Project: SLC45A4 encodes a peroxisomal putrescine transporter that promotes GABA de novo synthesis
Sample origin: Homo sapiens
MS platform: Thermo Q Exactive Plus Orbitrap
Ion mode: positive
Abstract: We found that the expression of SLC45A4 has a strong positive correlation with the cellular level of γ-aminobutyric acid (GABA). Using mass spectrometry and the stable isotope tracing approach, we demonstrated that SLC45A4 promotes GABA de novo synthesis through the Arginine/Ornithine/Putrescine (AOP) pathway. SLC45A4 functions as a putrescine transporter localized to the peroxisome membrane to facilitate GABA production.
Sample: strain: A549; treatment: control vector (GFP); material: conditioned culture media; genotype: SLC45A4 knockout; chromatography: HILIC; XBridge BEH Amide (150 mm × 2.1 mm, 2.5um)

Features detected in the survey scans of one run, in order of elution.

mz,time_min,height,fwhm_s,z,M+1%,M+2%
147.135,7.46,1.1e5,2,-,-,-
188.035,7.46,1.0e5,12,-,-,-
156.102,7.46,4.3e4,64,-,-,-
273.043,7.46,6.8e4,15,-,-,-
124.097,7.46,4.8e4,11,-,-,-
179.118,7.46,3.9e4,45,-,-,-
438.379,7.46,3.9e4,11,-,-,-
360.223,7.47,4.8e4,14,-,-,-
206.067,7.47,4.2e4,45,-,-,-
139.050,7.48,1.4e5,2,-,-,-
217.106,7.48,9.5e4,5,-,-,-
564.359,7.48,4.4e4,19,-,-,-
278.131,7.48,4.4e4,16,-,-,-
181.134,7.48,4.2e4,96,-,-,-
208.133,7.48,4.0e4,10,-,-,-
263.017,7.48,3.7e4,7,-,-,-
130.097,7.49,8.0e4,3,-,-,-
209.173,7.49,4.1e4,37,-,-,-
192.138,7.49,3.8e4,3,-,-,-
290.966,7.49,2.1e5,15,-,-,-
131.056,7.49,6.0e4,4,-,-,-
393.103,7.49,5.8e4,16,-,-,-
166.098,7.49,5.3e4,433,-,-,-
437.291,7.49,5.3e4,50,-,-,-
94.066,7.49,4.1e4,4,-,-,-
369.223,7.49,3.7e4,20,-,-,-
315.128,7.50,1.4e5,7,-,-,-
379.032,7.50,4.4e4,6,-,-,-
337.110,7.51,2.0e5,7,-,-,-
459.017,7.51,8.5e4,11,-,-,-
237.196,7.51,7.7e4,542,-,-,-
102.075,7.51,7.5e4,13,-,-,-
650.395,7.51,5.9e4,16,-,-,-
331.092,7.51,5.4e4,12,-,-,-
230.248,7.51,4.5e4,50,-,-,-
187.030,7.51,4.1e4,5,-,-,-
392.288,7.51,3.9e4,18,-,-,-
353.074,7.51,3.9e4,4,-,-,-
362.226,7.51,1.9e5,122,-,-,-
354.264,7.51,4.5e4,21,-,-,-
205.130,7.52,1.3e5,10,-,-,-
437.035,7.52,1.3e5,10,-,-,-
354.113,7.52,1.2e5,10,-,-,-
274.274,7.52,8.1e4,133,-,-,-
335.181,7.52,6.6e4,114,-,-,-
129.066,7.52,6.1e4,13,-,-,-
527.143,7.52,5.7e4,9,-,-,-
505.161,7.52,5.6e4,9,-,-,-
371.047,7.52,5.4e4,10,-,-,-
380.255,7.52,5.0e4,113,-,-,-
181.139,7.52,4.7e4,9,-,-,-
389.258,7.52,4.7e4,36,-,-,-
540.330,7.52,4.4e4,16,-,-,-
203.092,7.52,4.2e4,6,-,-,-
400.254,7.52,4.2e4,7,-,-,-
226.050,7.52,4.2e4,3,-,-,-
213.160,7.52,4.0e4,78,-,-,-
154.102,7.52,5.0e4,11,-,-,-
155.082,7.52,4.2e4,10,-,-,-
138.066,7.52,3.8e4,82,-,-,-
139.050,7.53,1.3e5,4,-,-,-
131.047,7.53,9.5e4,11,-,-,-
253.044,7.53,9.1e4,118,-,-,-
149.083,7.53,7.3e4,13,-,-,-
293.146,7.53,5.2e4,7,-,-,-
539.172,7.53,3.9e4,3,-,-,-
350.327,7.53,3.8e4,34,-,-,-
326.217,7.53,3.8e4,18,-,-,-
247.227,7.53,3.8e4,13,-,-,-
517.190,7.53,3.7e4,3,-,-,-
132.054,7.53,1.6e5,13,-,-,-
146.118,7.53,1.2e5,11,-,-,-
172.080,7.53,8.3e4,12,-,-,-
420.279,7.53,7.8e4,34,-,-,-
159.113,7.53,4.8e4,268,-,-,-
207.014,7.54,8.3e4,14,-,-,-
170.056,7.54,6.3e4,11,-,-,-
116.082,7.54,5.5e4,13,-,-,-
415.278,7.54,5.4e4,17,-,-,-
376.095,7.54,4.6e4,6,-,-,-
213.022,7.54,4.5e4,16,-,-,-
214.988,7.54,4.5e4,11,-,-,-
386.239,7.54,4.4e4,3,-,-,-
459.303,7.54,4.0e4,4,-,-,-
481.317,7.54,3.7e4,2,-,-,-
147.020,7.55,2.0e5,4,-,-,-
268.983,7.55,4.0e4,5,-,-,-
138.030,7.55,3.7e4,10,-,-,-
227.139,7.55,4.5e4,2,-,-,-
430.265,7.55,4.3e4,43,-,-,-
94.066,7.55,4.2e4,2,-,-,-
264.144,7.55,4.0e4,16,-,-,-
252.095,7.56,7.2e4,9,-,-,-
267.196,7.56,3.8e4,4,-,-,-
191.091,7.56,3.8e4,34,-,-,-
240.181,7.56,3.8e4,3,-,-,-
147.021,7.57,1.5e5,2,-,-,-
393.265,7.57,4.7e4,7,-,-,-
135.102,7.57,3.7e4,4,-,-,-
401.207,7.58,1.2e5,117,-,-,-
378.092,7.58,6.6e4,15,-,-,-
276.018,7.58,4.3e4,19,-,-,-
147.132,7.59,1.6e5,5,-,-,-
244.264,7.59,4.2e4,47,-,-,-
224.186,7.60,5.5e4,564,-,-,-
310.222,7.60,4.4e4,116,-,-,-
350.045,7.60,5.9e4,17,-,-,-
185.081,7.60,4.1e4,81,-,-,-
385.090,7.61,7.5e4,96,-,-,-
350.326,7.61,4.4e4,2,-,-,-
247.227,7.61,4.0e4,35,-,-,-
162.113,7.62,4.1e4,3,-,-,-
279.074,7.62,3.9e4,16,-,-,-
227.139,7.63,4.1e4,3,-,-,-
217.106,7.63,1.2e5,16,-,-,-
157.050,7.63,5.5e4,129,-,-,-
192.138,7.63,4.0e4,47,-,-,-
139.050,7.64,1.4e5,11,-,-,-
392.264,7.64,4.1e4,14,-,-,-
210.097,7.64,3.9e4,18,-,-,-
322.213,7.64,3.7e4,1,-,-,-
147.021,7.66,9.0e4,2,-,-,-
147.134,7.70,5.5e4,4,-,-,-
150.014,7.71,7.7e4,14,-,-,-
225.148,7.72,4.7e4,8,-,-,-
198.185,7.72,4.1e4,47,-,-,-
318.264,7.75,3.7e4,9,-,-,-
217.106,7.76,9.1e4,6,-,-,-
182.978,7.76,2.1e5,153,-,-,-
366.140,7.76,4.9e4,115,-,-,-
82.053,7.76,4.2e4,123,-,-,-
168.077,7.77,4.3e4,24,-,-,-
262.113,7.77,3.8e4,3,-,-,-
160.133,7.78,4.7e4,10,-,-,-
116.035,7.80,8.0e4,22,-,-,-
209.173,7.81,3.9e4,15,-,-,-
392.288,7.81,4.1e4,4,-,-,-
415.278,7.82,4.0e4,15,-,-,-
210.097,7.84,3.8e4,13,-,-,-
276.950,7.84,4.8e4,20,-,-,-
217.106,7.85,9.1e4,4,-,-,-
87.056,7.88,2.1e5,25,-,-,-
214.988,7.93,4.1e4,16,-,-,-
258.110,7.98,1.6e5,8,-,-,-
230.989,8.00,1.2e5,106,-,-,-
280.092,8.00,4.3e4,6,-,-,-
203.092,8.00,3.9e4,43,-,-,-
301.056,8.01,3.8e4,29,-,-,-
182.997,8.01,3.7e4,42,-,-,-
650.396,8.01,3.8e4,20,-,-,-
217.106,8.04,9.0e4,12,-,-,-
259.105,8.12,3.7e4,31,-,-,-
182.123,8.12,9.7e4,12,-,-,-
264.061,8.12,7.8e4,66,-,-,-
205.147,8.12,3.7e4,16,-,-,-
232.023,8.20,5.5e4,64,-,-,-
163.983,8.20,5.4e4,120,-,-,-
268.176,8.20,3.9e4,46,-,-,-
217.107,8.22,9.2e4,4,-,-,-
233.005,8.23,3.7e4,43,-,-,-
197.968,8.24,6.1e4,112,-,-,-
208.935,8.25,4.5e4,58,-,-,-
564.360,8.25,4.2e4,29,-,-,-
481.317,8.29,3.9e4,28,-,-,-
179.118,8.29,3.7e4,39,-,-,-
437.291,8.30,5.4e4,50,-,-,-
584.859,8.30,4.0e4,4,-,-,-
217.107,8.32,9.4e4,3,-,-,-
191.092,8.32,4.1e4,32,-,-,-
130.159,8.33,1.1e5,406,-,-,-
228.983,8.34,4.8e4,41,-,-,-
261.131,8.34,4.3e4,70,-,-,-
584.357,8.36,6.5e4,23,-,-,-
126.066,8.36,4.0e4,41,-,-,-
230.140,8.36,4.4e4,66,-,-,-
220.044,8.37,5.4e4,118,-,-,-
178.059,8.38,5.4e4,61,-,-,-
177.038,8.39,7.9e4,149,-,-,-
205.033,8.39,6.5e4,96,-,-,-
650.396,8.39,5.9e4,32,-,-,-
694.422,8.39,3.7e4,12,-,-,-
606.370,8.39,7.2e4,26,-,-,-
628.383,8.39,5.7e4,25,2,62,-
496.304,8.39,4.1e4,21,-,-,-
562.343,8.41,7.8e4,24,-,-,-
672.409,8.41,3.8e4,18,-,-,-
224.128,8.42,1.8e5,247,-,-,-
297.057,8.42,1.7e5,9,-,-,-
309.217,8.42,4.6e4,108,-,-,-
275.110,8.42,4.1e4,27,-,-,-
319.039,8.44,6.6e4,9,-,-,-
168.946,8.45,3.8e4,28,-,-,-
540.330,8.48,6.7e4,22,-,-,-
430.265,8.48,5.3e4,86,-,-,-
241.116,8.48,4.5e4,69,-,-,-
318.264,8.49,4.4e4,101,-,-,-
206.078,8.49,3.7e4,23,-,-,-
185.165,8.50,3.9e4,114,-,-,-
134.118,8.50,5.0e4,92,-,-,-
322.213,8.50,4.1e4,34,-,-,-
183.113,8.51,3.7e4,18,-,-,-
207.123,8.53,4.0e4,7,-,-,-
158.097,8.54,4.4e4,159,-,-,-
268.176,8.54,3.9e4,62,-,-,-
163.907,8.54,3.8e4,26,-,-,-
139.012,8.56,4.2e4,16,-,-,-
217.106,8.56,1.1e5,44,-,-,-
317.209,8.57,4.4e4,109,-,-,-
310.222,8.57,3.8e4,22,-,-,-
142.948,8.60,3.9e4,22,-,-,-
119.086,8.61,4.8e4,14,-,-,-
144.928,8.62,7.4e4,34,-,-,-
147.169,8.62,5.0e4,58,-,-,-
113.054,8.63,3.9e4,25,-,-,-
386.239,8.64,4.4e4,72,-,-,-
143.082,8.64,3.8e4,21,-,-,-
114.103,8.66,2.2e5,348,-,-,-
230.175,8.66,3.7e4,17,-,-,-
217.107,8.66,1.1e5,8,-,-,-
184.889,8.66,8.6e4,37,-,-,-
186.996,8.66,6.9e4,33,-,-,-
280.954,8.66,5.8e4,62,-,-,-
123.081,8.66,3.7e4,18,-,-,-
262.982,8.67,8.2e4,25,-,-,-
222.134,8.67,3.9e4,4,-,-,-
175.001,8.68,1.6e5,56,-,-,-
158.137,8.68,1.8e5,168,-,-,-
460.276,8.71,4.7e4,87,-,-,-
178.123,8.72,1.7e5,169,-,-,-
240.181,8.72,4.2e4,111,-,-,-
150.113,8.72,3.8e4,34,-,-,-
217.107,8.73,1.1e5,6,-,-,-
248.170,8.73,5.6e4,125,-,-,-
282.119,8.73,4.4e4,10,-,-,-
226.165,8.73,3.8e4,70,-,-,-
564.360,8.73,3.7e4,17,-,-,-
89.048,8.74,4.2e4,79,-,-,-
176.997,8.75,7.1e4,39,-,-,-
127.123,8.75,4.5e4,64,-,-,-
227.089,8.75,4.3e4,6,-,-,-
394.087,8.75,4.0e4,6,-,-,-
213.160,8.75,3.9e4,32,-,-,-
214.006,8.75,1.7e5,10,-,-,-
291.950,8.75,1.3e5,7,-,-,-
178.022,8.75,7.0e4,86,-,-,-
252.171,8.75,6.5e4,43,-,-,-
339.078,8.75,5.2e4,5,-,-,-
173.129,8.75,5.2e4,69,-,-,-
181.139,8.75,4.5e4,6,-,-,-
333.061,8.75,4.3e4,4,-,-,-
169.058,8.75,4.3e4,5,-,-,-
361.060,8.76,1.6e5,6,-,-,-
313.932,8.76,1.1e5,10,-,-,-
383.042,8.76,7.9e4,6,-,-,-
209.078,8.76,5.6e4,56,-,-,-
481.317,8.76,4.8e4,11,-,-,-
170.042,8.76,4.8e4,7,-,-,-
379.076,8.76,4.6e4,6,-,-,-
373.016,8.76,4.6e4,2,-,-,-
355.043,8.76,4.5e4,4,-,-,-
120.102,8.76,4.3e4,56,-,-,-
446.260,8.76,3.7e4,28,-,-,-
110.072,8.77,1.4e5,46,-,-,-
171.077,8.77,8.0e4,7,-,-,-
87.067,8.77,6.9e4,77,-,-,-
140.057,8.77,6.3e4,22,-,-,-
207.998,8.77,6.0e4,8,-,-,-
180.049,8.77,5.2e4,16,-,-,-
131.057,8.77,3.9e4,14,-,-,-
206.129,8.77,4.4e4,62,-,-,-
153.077,8.78,7.1e4,10,-,-,-
111.017,8.78,6.8e4,40,-,-,-
227.034,8.78,5.3e4,7,-,-,-
225.072,8.78,5.2e4,66,-,-,-
184.046,8.78,4.3e4,53,-,-,-
158.067,8.78,3.9e4,22,-,-,-
150.065,8.78,1.3e5,7,-,-,-
268.011,8.78,5.0e4,9,-,-,-
224.018,8.78,4.1e4,5,-,-,-
85.048,8.79,6.0e4,7,-,-,-
193.028,8.79,4.7e4,5,-,-,-
584.357,8.81,4.8e4,15,-,-,-
310.222,8.81,4.0e4,22,-,-,-
117.066,8.82,6.2e4,66,-,-,-
119.086,8.82,4.9e4,7,-,-,-
217.107,8.82,1.1e5,5,-,-,-
182.032,8.85,6.7e4,71,-,-,-
129.139,8.85,5.1e4,59,-,-,-
102.067,8.87,2.0e5,582,-,-,-
152.203,8.87,1.5e5,63,-,-,-
119.086,8.91,4.5e4,4,-,-,-
100.051,8.91,5.4e4,541,-,-,-
217.107,8.93,1.1e5,8,-,-,-
481.317,8.93,4.1e4,16,-,-,-
584.356,8.93,3.8e4,9,-,-,-
226.165,8.94,3.7e4,32,-,-,-
178.009,8.94,1.3e5,17,-,-,-
116.090,8.96,5.0e4,133,-,-,-
241.050,8.99,1.2e5,63,-,-,-
203.934,8.99,7.3e4,106,-,-,-
180.978,9.00,4.9e4,63,-,-,-
119.086,9.00,5.0e4,12,-,-,-
265.177,9.02,8.7e4,74,-,-,-
222.005,9.02,1.3e5,70,-,-,-
76.076,9.02,4.2e4,36,-,-,-
355.012,9.05,4.3e4,5,-,-,-
163.907,9.05,4.0e4,31,-,-,-
178.881,9.10,4.0e4,29,-,-,-
167.049,9.13,5.5e4,62,-,-,-
584.357,9.14,4.0e4,5,-,-,-
200.023,9.15,1.9e5,63,-,-,-
166.052,9.18,4.0e4,50,-,-,-
119.086,9.19,4.8e4,4,-,-,-
540.330,9.22,3.9e4,18,-,-,-
197.090,9.27,6.8e4,93,-,-,-
189.073,9.31,1.5e5,79,-,-,-
248.170,9.31,4.1e4,7,-,-,-
184.889,9.31,8.4e4,40,-,-,-
168.946,9.31,3.9e4,17,-,-,-
338.108,9.32,4.7e4,115,-,-,-
139.012,9.33,4.6e4,28,-,-,-
208.935,9.35,3.8e4,22,-,-,-
481.317,9.35,4.9e4,14,-,-,-
142.948,9.35,4.5e4,21,-,-,-
385.210,9.36,4.2e4,17,-,-,-
95.025,9.36,3.9e4,3,-,-,-
108.056,9.37,4.5e4,101,-,-,-
342.176,9.37,4.1e4,12,-,-,-
259.115,9.38,3.7e4,14,-,-,-
140.057,9.38,3.7e4,10,-,-,-
141.066,9.39,6.0e4,208,-,-,-
230.139,9.39,4.4e4,115,-,-,-
98.061,9.39,3.8e4,36,-,-,-
267.120,9.39,4.2e4,8,-,-,-
155.076,9.39,3.8e4,8,-,-,-
85.040,9.41,4.8e4,117,-,-,-
284.134,9.41,4.7e4,16,-,-,-
584.357,9.41,3.7e4,4,-,-,-
298.150,9.42,5.8e4,42,-,-,-
228.983,9.42,4.0e4,9,-,-,-
123.085,9.42,6.3e4,20,-,-,-
163.983,9.43,3.8e4,5,-,-,-
226.034,9.45,6.1e4,19,-,-,-
302.196,9.45,4.0e4,10,-,-,-
127.050,9.45,3.7e4,11,-,-,-
327.142,9.45,1.3e5,13,-,-,-
271.079,9.45,5.2e4,14,-,-,-
200.989,9.45,4.1e4,4,-,-,-
301.056,9.45,3.7e4,5,-,-,-
158.067,9.46,4.4e4,14,-,-,-
215.053,9.46,4.1e4,7,-,-,-
143.082,9.47,4.4e4,117,-,-,-
103.039,9.47,4.0e4,27,-,-,-
298.053,9.47,7.2e4,13,-,-,-
155.076,9.47,3.7e4,5,-,-,-
245.063,9.48,4.5e4,9,-,-,-
113.054,9.48,4.9e4,71,-,-,-
138.066,9.48,3.7e4,15,-,-,-
142.086,9.49,4.1e4,65,-,-,-
201.037,9.50,4.6e4,3,-,-,-
99.045,9.50,5.3e4,142,-,-,-
132.066,9.51,6.7e4,35,-,-,-
167.107,9.51,4.8e4,53,-,-,-
222.149,9.51,4.1e4,60,-,-,-
182.081,9.51,4.1e4,22,-,-,-
406.280,9.51,1.3e5,35,-,-,-
392.264,9.51,1.2e5,26,-,-,-
284.870,9.51,9.1e4,22,-,-,-
388.342,9.51,7.5e4,51,-,-,-
380.255,9.51,4.3e4,17,-,-,-
284.185,9.51,4.0e4,12,-,-,-
180.894,9.51,4.0e4,4,-,-,-
114.067,9.51,3.9e4,40,-,-,-
323.197,9.51,3.8e4,12,-,-,-
540.330,9.51,3.8e4,4,-,-,-
222.062,9.52,1.1e5,22,-,-,-
154.123,9.52,4.2e4,24,-,-,-
392.287,9.52,4.0e4,14,-,-,-
150.076,9.52,3.8e4,33,-,-,-
244.264,9.52,3.8e4,71,-,-,-
144.934,9.53,6.0e4,12,-,-,-
228.123,9.53,4.6e4,18,-,-,-
227.176,9.54,4.2e4,32,-,-,-
158.913,9.54,1.3e5,10,-,-,-
278.862,9.54,1.1e5,8,-,-,-
240.906,9.54,9.4e4,7,-,-,-
419.316,9.54,7.8e4,41,-,-,-
264.884,9.54,6.3e4,8,-,-,-
354.264,9.54,4.4e4,74,-,-,-
371.316,9.55,1.1e5,49,-,-,-
184.035,9.55,8.8e4,8,-,-,-
138.030,9.55,7.2e4,58,-,-,-
240.108,9.55,6.0e4,17,-,-,-
243.064,9.55,5.8e4,56,-,-,-
220.916,9.55,5.0e4,9,-,-,-
112.076,9.55,5.0e4,75,-,-,-
256.264,9.55,4.9e4,55,-,-,-
276.196,9.55,4.9e4,8,-,-,-
153.103,9.55,4.9e4,270,-,-,-
437.815,9.55,4.9e4,4,-,-,-
